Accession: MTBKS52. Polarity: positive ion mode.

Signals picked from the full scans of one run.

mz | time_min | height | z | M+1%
100.957 | 10.29 | 3.0e0 | - | -
112.521 | 10.30 | 1.3e1 | - | -
135.119 | 10.30 | 7.4e0 | - | -
111.520 | 10.31 | 1.5e1 | - | -
111.988 | 10.31 | 1.3e1 | - | -
337.245 | 10.32 | 1.5e1 | - | -
102.086 | 10.32 | 6.1e0 | - | -
571.247 | 10.33 | 4.1e0 | - | -
156.996 | 10.33 | 6.2e0 | - | -
522.273 | 10.34 | 2.0e0 | - | -
143.965 | 10.35 | 2.2e1 | - | -
110.021 | 10.36 | 3.1e1 | - | -
184.991 | 10.36 | 2.2e1 | - | -
346.299 | 10.36 | 2.1e1 | - | -
112.518 | 10.36 | 1.5e1 | - | -
171.998 | 10.36 | 1.2e1 | - | -
112.958 | 10.36 | 8.9e0 | - | -
115.965 | 10.37 | 1.9e1 | - | -
121.106 | 10.37 | 4.1e0 | - | -
169.987 | 10.38 | 1.6e1 | - | -
381.273 | 10.38 | 1.4e1 | - | -
101.511 | 10.38 | 5.1e0 | - | -
125.988 | 10.38 | 4.1e0 | - | -
813.172 | 10.38 | 3.0e0 | - | -
158.004 | 10.38 | 1.4e1 | - | -
376.305 | 10.38 | 5.1e0 | - | -
695.424 | 10.39 | 9.1e0 | - | -
452.245 | 10.39 | 4.1e0 | - | -
335.153 | 10.39 | 3.0e0 | - | -
140.998 | 10.40 | 1.5e1 | - | -
101.071 | 10.40 | 7.1e0 | - | -
677.356 | 10.40 | 5.1e0 | - | -
151.094 | 10.40 | 4.1e0 | - | -
112.515 | 10.41 | 1.6e1 | - | -
155.979 | 10.41 | 3.6e0 | - | -
109.522 | 10.41 | 3.0e0 | - | -
241.886 | 10.42 | 2.0e1 | - | -
102.131 | 10.42 | 7.1e0 | - | -
731.309 | 10.43 | 2.7e1 | - | -
497.320 | 10.43 | 2.3e1 | - | -
259.891 | 10.43 | 4.1e0 | - | -
112.102 | 10.43 | 3.1e0 | - | -
335.264 | 10.44 | 2.7e1 | - | -
354.277 | 10.44 | 2.6e1 | - | -
699.357 | 10.44 | 3.5e1 | - | -
223.992 | 10.44 | 7.1e0 | - | -
127.973 | 10.44 | 7.1e0 | - | -
367.155 | 10.45 | 2.3e1 | - | -
368.146 | 10.45 | 1.6e1 | - | -
102.094 | 10.45 | 5.1e0 | - | -
286.126 | 10.45 | 5.0e0 | - | -
135.121 | 10.45 | 4.1e0 | - | -
617.278 | 10.45 | 4.1e0 | - | -
143.049 | 10.45 | 4.1e0 | - | -
694.413 | 10.46 | 3.5e1 | - | -
731.296 | 10.46 | 2.0e1 | - | -
732.322 | 10.46 | 1.6e1 | - | -
293.208 | 10.46 | 1.3e1 | - | -
415.217 | 10.46 | 3.0e0 | - | -
335.260 | 10.47 | 3.7e1 | - | -
112.962 | 10.47 | 1.2e1 | - | -
365.644 | 10.47 | 4.1e0 | - | -
615.327 | 10.47 | 4.1e0 | - | -
111.522 | 10.48 | 2.0e1 | - | -
143.960 | 10.48 | 1.6e1 | - | -
706.353 | 10.48 | 3.0e0 | - | -
242.890 | 10.49 | 4.1e0 | - | -
477.289 | 10.49 | 2.1e1 | - | -
109.517 | 10.49 | 3.0e0 | - | -
102.508 | 10.49 | 3.0e0 | - | -
516.312 | 10.50 | 5.1e0 | - | -
184.990 | 10.52 | 1.9e1 | - | -
113.013 | 10.52 | 1.5e1 | - | -
153.985 | 10.52 | 8.1e0 | - | -
130.972 | 10.53 | 3.7e1 | - | -
694.394 | 10.53 | 2.5e1 | - | -
112.520 | 10.53 | 1.3e1 | - | -
111.110 | 10.53 | 5.1e0 | - | -
112.960 | 10.54 | 1.2e1 | - | -
153.010 | 10.54 | 4.1e0 | - | -
155.972 | 10.54 | 4.1e0 | - | -
139.992 | 10.55 | 2.6e1 | - | -
367.657 | 10.55 | 1.0e1 | - | -
224.002 | 10.55 | 5.1e0 | - | -
294.222 | 10.55 | 3.0e0 | - | -
154.991 | 10.56 | 1.5e1 | - | -
101.510 | 10.56 | 6.8e0 | - | -
201.008 | 10.56 | 4.1e0 | - | -
127.971 | 10.56 | 4.1e0 | - | -
303.887 | 10.57 | 1.0e1 | - | -
101.074 | 10.58 | 8.1e0 | - | -
101.965 | 10.58 | 3.0e0 | - | -
146.981 | 10.58 | 3.0e0 | - | -
114.972 | 10.59 | 1.3e1 | - | -
172.000 | 10.60 | 9.1e0 | - | -
516.320 | 10.60 | 4.1e0 | - | -
241.893 | 10.60 | 1.9e1 | - | -
102.128 | 10.60 | 6.1e0 | - | -
100.016 | 10.61 | 1.4e1 | - | -
274.862 | 10.61 | 4.1e0 | - | -
